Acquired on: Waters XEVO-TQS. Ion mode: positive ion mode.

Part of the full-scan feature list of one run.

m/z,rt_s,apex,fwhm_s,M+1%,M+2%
180.599,186,1.7e7,14,-,-
263.184,186,1.2e7,13,-,-
139.049,189,2.6e7,4,-,-
138.857,189,2.5e7,4,-,-
138.921,190,2.6e7,4,-,-
834.802,192,2.4e7,20,-,-
402.163,192,1.7e7,52,-,-
757.291,192,1.6e7,13,-,-
761.771,192,1.4e7,7,-,-
834.738,193,2.6e7,16,-,-
831.346,193,2.6e7,19,-,-
760.619,193,2.6e7,34,-,-
834.674,193,2.4e7,21,-,-
834.546,193,2.4e7,40,-,-
835.058,193,2.4e7,16,-,-
834.994,193,2.4e7,22,-,-
761.195,193,2.3e7,21,-,-
834.930,193,2.3e7,21,-,-
835.186,193,1.9e7,29,-,-
831.282,193,1.9e7,5,-,-
835.250,193,1.7e7,11,-,-
835.314,193,1.7e7,13,-,-
835.378,193,1.6e7,12,-,-
835.442,193,1.4e7,12,-,-
326.561,193,1.4e7,17,-,-
541.902,193,1.4e7,16,-,-
760.683,194,2.6e7,17,-,-
760.939,194,2.5e7,20,-,-
761.003,194,2.4e7,28,-,-
834.866,194,2.4e7,21,-,-
761.067,194,2.3e7,19,-,-
761.131,194,2.3e7,59,-,-
609.433,194,2.2e7,18,-,-
835.122,194,2.1e7,22,-,-
761.323,194,2.1e7,17,-,-
611.673,194,2.1e7,16,-,-
687.139,194,2.0e7,26,-,-
686.627,194,2.0e7,44,-,-
761.259,194,1.9e7,56,-,-
761.387,194,1.7e7,31,-,-
761.451,194,1.5e7,14,-,-
609.369,194,1.5e7,11,-,-
762.027,194,1.5e7,6,-,-
401.971,194,1.4e7,25,-,-
761.835,194,1.4e7,10,-,-
402.483,194,1.3e7,25,-,-
326.818,194,1.3e7,8,-,-
835.506,194,1.3e7,7,-,-
761.579,194,1.3e7,11,-,-
610.585,195,2.6e7,15,-,-
760.811,195,2.5e7,20,-,-
612.121,195,2.4e7,15,-,-
686.883,195,2.4e7,16,-,-
611.801,195,2.3e7,12,-,-
686.947,195,2.2e7,25,-,-
611.993,195,2.2e7,16,-,-
611.225,195,2.2e7,18,-,-
612.057,195,2.1e7,15,-,-
687.011,195,2.1e7,22,-,-
611.353,195,2.1e7,16,-,-
687.075,195,2.1e7,55,-,-
686.755,195,2.1e7,22,-,-
611.545,195,2.0e7,13,-,-
612.249,195,2.0e7,14,-,-
611.609,195,1.9e7,17,-,-
611.481,195,1.9e7,13,-,-
687.203,195,1.9e7,17,-,-
612.313,195,1.8e7,13,-,-
536.077,195,1.7e7,15,-,-
535.565,195,1.7e7,12,-,-
542.606,195,1.6e7,17,-,-
761.963,195,1.5e7,6,-,-
761.899,195,1.5e7,11,-,-
612.377,195,1.4e7,13,-,-
762.091,195,1.3e7,13,-,-
610.649,196,2.6e7,13,-,-
611.865,196,2.3e7,14,-,-
686.563,196,2.3e7,18,-,-
611.737,196,2.2e7,16,-,-
611.289,196,2.1e7,15,-,-
686.691,196,2.1e7,72,-,-
686.819,196,2.0e7,22,-,-
536.141,196,1.8e7,19,-,-
535.693,196,1.6e7,18,-,-
687.331,196,1.5e7,8,-,-
611.929,197,2.5e7,14,-,-
535.821,197,2.0e7,17,-,-
611.417,197,2.0e7,16,-,-
687.267,197,1.6e7,13,-,-
535.949,198,2.0e7,16,-,-
535.629,198,1.9e7,13,-,-
536.013,198,1.9e7,18,-,-
536.205,198,1.8e7,13,-,-
536.269,198,1.6e7,12,-,-
401.907,198,1.3e7,26,-,-
611.161,199,2.3e7,18,-,-
535.885,199,2.0e7,15,-,-
612.185,199,2.0e7,16,-,-
535.757,199,1.9e7,18,-,-
402.419,199,1.7e7,20,-,-
